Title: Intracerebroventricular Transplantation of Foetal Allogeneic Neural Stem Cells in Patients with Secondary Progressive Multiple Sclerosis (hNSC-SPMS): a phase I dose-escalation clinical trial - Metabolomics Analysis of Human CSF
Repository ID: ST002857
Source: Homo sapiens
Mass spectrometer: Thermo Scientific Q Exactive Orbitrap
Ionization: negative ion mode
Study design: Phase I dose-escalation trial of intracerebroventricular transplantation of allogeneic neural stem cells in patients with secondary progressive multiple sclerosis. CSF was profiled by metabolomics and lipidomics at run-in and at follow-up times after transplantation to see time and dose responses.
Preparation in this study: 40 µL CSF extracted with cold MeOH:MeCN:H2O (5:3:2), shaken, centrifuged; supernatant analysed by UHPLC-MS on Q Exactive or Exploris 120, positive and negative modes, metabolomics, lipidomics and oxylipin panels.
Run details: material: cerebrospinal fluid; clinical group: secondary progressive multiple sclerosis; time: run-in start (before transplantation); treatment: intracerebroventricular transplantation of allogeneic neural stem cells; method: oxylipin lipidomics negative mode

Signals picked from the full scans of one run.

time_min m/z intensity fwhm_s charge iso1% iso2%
2.19 327.1451 2.1e4 25 - - -
2.21 199.0971 5.8e4 48 - - -
2.21 407.2078 3.4e4 3 - - -
2.21 299.1503 3.2e4 33 - - -
2.21 211.0973 3.0e4 32 - - -
2.21 348.0337 2.4e4 2 - - -
2.21 185.0996 2.2e4 2 - - -
2.22 213.1129 5.6e4 29 - - -
2.23 118.9256 7.3e4 13 - - -
2.23 183.1020 3.8e4 52 - - -
2.23 257.1033 4.8e4 27 - - -
2.24 153.0912 4.3e4 18 - - -
2.24 197.1177 2.9e4 60 - - -
2.24 282.1326 2.5e4 2 - - -
2.24 178.9196 1.9e4 3 - - -
2.25 539.2501 1.0e5 2 - - -
2.25 744.1409 2.6e4 90 - - -
2.25 311.1502 2.4e4 17 - - -
2.25 283.1189 2.3e4 26 - - -
2.25 335.9609 2.3e4 6 - - -
2.25 263.0087 2.2e4 69 - - -
2.25 167.0705 2.2e4 51 - - -
2.25 145.9662 2.1e4 57 - - -
2.25 357.1923 2.0e4 5 - - -
2.25 277.0158 1.9e5 3 - - -
2.25 535.9969 1.7e5 2 1 33 22
2.25 339.9560 1.5e5 3 - - -
2.25 226.0065 1.4e5 3 - - -
2.25 287.0446 1.3e5 2 - - -
2.25 279.0128 9.0e4 2 - - -
2.25 223.3755 8.4e4 2 - - -
2.25 222.6791 7.8e4 3 - - -
2.25 485.9777 7.8e4 2 - - -
2.25 291.0161 5.8e4 3 - - -
2.25 209.0789 4.9e4 13 - - -
2.25 296.9589 4.8e4 3 - - -
2.25 365.9037 4.7e4 3 - - -
2.25 145.9298 4.6e4 21 - - -
2.25 309.0141 4.5e4 3 - - -
2.25 340.9649 4.4e4 3 - - -
